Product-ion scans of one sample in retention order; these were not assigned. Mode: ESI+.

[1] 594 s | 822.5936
{"mz": [822.598, 184.073, 109.099, 175.135, 259.176, 325.236, 563.470, 389.250, 820.660], "y": [100, 39, 11, 10, 10, 10, 10, 8, 7]}

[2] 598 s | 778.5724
{"mz": [778.569, 184.073, 295.201, 215.143, 393.298, 380.315, 689.535, 619.400, 413.275, 311.255, 271.206, 637.417, 608.466, 776.591, 294.192, 509.296], "y": [100, 17, 16, 14, 14, 14, 12, 11, 11, 10, 9, 8, 8, 8, 7, 7]}

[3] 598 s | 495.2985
{"mz": [495.300, 414.269, 471.790], "y": [100, 9, 5]}

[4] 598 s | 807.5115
{"mz": [413.266, 414.269, 415.273, 805.602, 313.271, 301.142, 283.270, 325.236, 551.247, 416.280, 804.578, 189.017, 184.073, 302.148, 563.471, 121.104, 314.283, 454.294], "y": [100, 65, 15, 14, 13, 13, 8, 6, 6, 5, 5, 5, 5, 5, 5, 5, 4, 4]}

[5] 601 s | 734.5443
{"mz": [734.545, 665.441, 117.088, 231.157, 201.149, 605.390, 564.232, 709.463, 331.284, 313.271, 184.078, 730.606, 258.159, 476.308, 291.212, 605.925], "y": [100, 19, 17, 14, 13, 13, 13, 13, 12, 11, 11, 11, 10, 9, 9, 9]}

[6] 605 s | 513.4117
{"mz": [513.410, 268.117], "y": [100, 5]}

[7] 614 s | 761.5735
{"mz": [761.576, 161.120, 313.272, 380.316, 709.469, 563.469, 759.617, 155.107, 491.320, 157.102, 282.164, 175.137, 266.176, 375.233, 309.246, 117.091, 184.072, 173.123], "y": [100, 14, 13, 11, 11, 11, 9, 9, 9, 9, 8, 8, 8, 7, 7, 6, 6, 6]}

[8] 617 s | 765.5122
{"mz": [765.509, 761.574, 762.578, 763.581, 173.119, 761.639, 509.270, 172.110, 295.195, 375.240, 497.308, 101.057, 117.087, 186.126, 336.259, 175.134, 307.229, 147.102], "y": [100, 48, 38, 29, 16, 12, 9, 8, 8, 8, 8, 8, 8, 8, 8, 8, 8, 7]}

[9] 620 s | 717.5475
{"mz": [717.546, 433.281, 534.494, 447.287, 266.182, 652.451, 504.168, 547.375, 173.114, 331.206, 696.543, 291.226, 233.181, 389.247, 491.257, 549.365, 230.153, 607.398], "y": [100, 13, 12, 11, 10, 10, 10, 10, 9, 9, 8, 8, 7, 7, 7, 7, 7, 6]}

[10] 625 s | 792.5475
{"mz": [309.243, 307.228, 310.246, 781.521, 184.074, 790.531, 612.477, 375.228, 611.464, 612.391, 157.124, 447.288, 774.526, 389.253, 493.270, 753.490, 491.323, 143.112], "y": [100, 43, 35, 31, 31, 31, 29, 27, 26, 26, 24, 23, 21, 21, 20, 18, 17, 17]}

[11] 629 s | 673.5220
{"mz": [673.522, 671.481, 479.288, 442.165, 441.298, 179.117, 115.075, 254.099, 233.173], "y": [100, 7, 7, 6, 5, 4, 4, 4, 4]}

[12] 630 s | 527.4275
{"mz": [527.426, 142.937, 172.094, 524.616, 105.068, 261.041], "y": [100, 8, 8, 7, 5, 4]}

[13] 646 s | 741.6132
{"mz": [741.610, 380.316, 439.387, 116.073, 381.319, 440.391, 447.292, 504.317, 159.125, 563.378, 679.455, 607.394, 547.854, 620.916, 205.139, 157.121, 219.156, 260.235], "y": [100, 70, 22, 17, 16, 12, 12, 12, 11, 11, 11, 10, 10, 10, 9, 9, 8, 8]}

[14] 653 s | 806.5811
{"mz": [806.583, 804.542, 523.322, 237.160, 608.386, 804.865, 491.321, 644.544, 737.503, 179.107, 253.171, 389.253, 803.880, 241.139, 330.227, 339.285, 115.074, 175.132], "y": [100, 43, 40, 35, 35, 32, 29, 29, 29, 28, 28, 27, 26, 25, 25, 25, 25, 25]}

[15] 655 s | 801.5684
{"mz": [339.290, 340.292, 604.531, 603.536, 175.136, 117.090, 477.296, 219.159, 523.321, 233.176, 179.113, 115.074, 549.355, 723.488, 173.116, 605.537, 341.288, 621.542], "y": [100, 28, 25, 24, 18, 16, 14, 13, 12, 12, 11, 11, 11, 11, 10, 10, 10, 9]}

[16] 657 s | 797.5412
{"mz": [339.289, 603.532, 340.294, 161.115, 117.090, 621.553, 247.238, 433.287, 795.550, 604.541, 321.212, 186.124, 173.114, 115.072, 695.449, 607.399, 445.276, 535.355], "y": [100, 32, 15, 10, 9, 9, 8, 8, 7, 7, 7, 7, 7, 7, 7, 7, 6, 6]}

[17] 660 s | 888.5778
{"mz": [609.270, 531.239, 888.571, 608.261, 311.294, 532.243, 610.271, 591.260, 593.392, 233.172, 839.563, 563.368, 724.489, 549.248, 679.463, 886.925, 886.686, 505.328], "y": [100, 59, 48, 47, 39, 39, 38, 34, 28, 24, 24, 21, 19, 19, 18, 18, 18, 17]}

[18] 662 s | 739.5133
{"mz": [380.313, 549.351, 163.099, 161.120, 620.405, 685.453, 469.287, 175.133, 439.391, 562.491, 736.500, 547.389, 735.567, 117.087, 130.080, 381.321, 480.369, 563.416], "y": [100, 47, 44, 42, 42, 39, 39, 37, 35, 35, 34, 34, 32, 32, 32, 32, 31, 31]}

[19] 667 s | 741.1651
{"mz": [739.515, 380.315, 723.482, 741.160, 262.250, 439.388, 447.293, 737.504, 679.461, 175.129, 651.424, 241.141, 607.400, 433.290, 606.389, 295.197, 179.115, 681.458], "y": [100, 93, 66, 59, 55, 52, 50, 45, 44, 43, 42, 41, 40, 39, 39, 39, 38, 38]}

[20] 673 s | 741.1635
{"mz": [380.316, 389.252, 741.165, 175.132, 115.075, 678.450, 737.500, 491.315, 505.342, 511.334, 563.376, 553.364, 331.215, 447.292, 233.179, 548.359, 621.417, 219.159], "y": [100, 65, 59, 41, 39, 37, 36, 35, 35, 35, 34, 33, 31, 31, 30, 30, 30, 29]}

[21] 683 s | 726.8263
{"mz": [685.438, 686.439, 723.507, 687.441, 724.509, 607.409, 233.173, 688.454, 473.312, 724.602, 447.294, 621.420, 506.331, 643.547, 389.262, 215.146, 176.140, 299.182], "y": [100, 39, 23, 12, 9, 6, 5, 5, 5, 5, 5, 4, 4, 4, 4, 4, 3, 3]}

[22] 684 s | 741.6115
{"mz": [311.258, 741.612, 547.472, 380.317, 312.259, 266.184, 381.318, 505.335, 548.478, 439.388, 117.091, 663.434, 111.117, 433.277, 233.177, 241.137, 175.131, 179.110], "y": [100, 51, 47, 25, 19, 14, 13, 12, 11, 11, 10, 10, 10, 9, 9, 9, 9, 8]}

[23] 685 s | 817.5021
{"mz": [749.517, 750.519, 587.469, 751.516, 331.219, 749.635, 648.431, 695.449, 173.122, 266.177, 448.302, 156.114, 709.466, 115.073, 157.119, 256.166, 117.089, 219.159], "y": [100, 34, 10, 10, 10, 9, 9, 9, 9, 9, 8, 8, 8, 7, 7, 7, 7, 7]}

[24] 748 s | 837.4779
{"mz": [837.479, 583.256, 581.239, 584.254, 737.506, 173.114, 270.983, 585.258, 329.028, 795.538, 679.462, 115.077, 620.404, 117.090, 133.084, 505.332, 447.293, 665.434], "y": [100, 24, 19, 7, 6, 6, 5, 5, 5, 5, 4, 4, 4, 4, 4, 4, 4, 4]}

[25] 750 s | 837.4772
{"mz": [837.477, 583.253, 581.237, 584.257, 582.241, 585.255, 447.294, 301.203, 665.451, 330.885, 329.026, 117.091, 563.378, 781.533, 607.396, 433.278, 143.108, 270.984], "y": [100, 26, 17, 8, 7, 5, 5, 5, 5, 4, 4, 4, 4, 4, 4, 3, 3, 3]}

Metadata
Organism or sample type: Cyanobacteria
Acquired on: maXis
Study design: A library of fractions from cyanobacterial collections was profiled by LC-MS/MS for natural product discovery on plates 32, 33 and 34. Runs are fractions of different collections plus solvent blanks; no experimental groups are compared.
Title: Cyanobacteria Plate 32 33 34
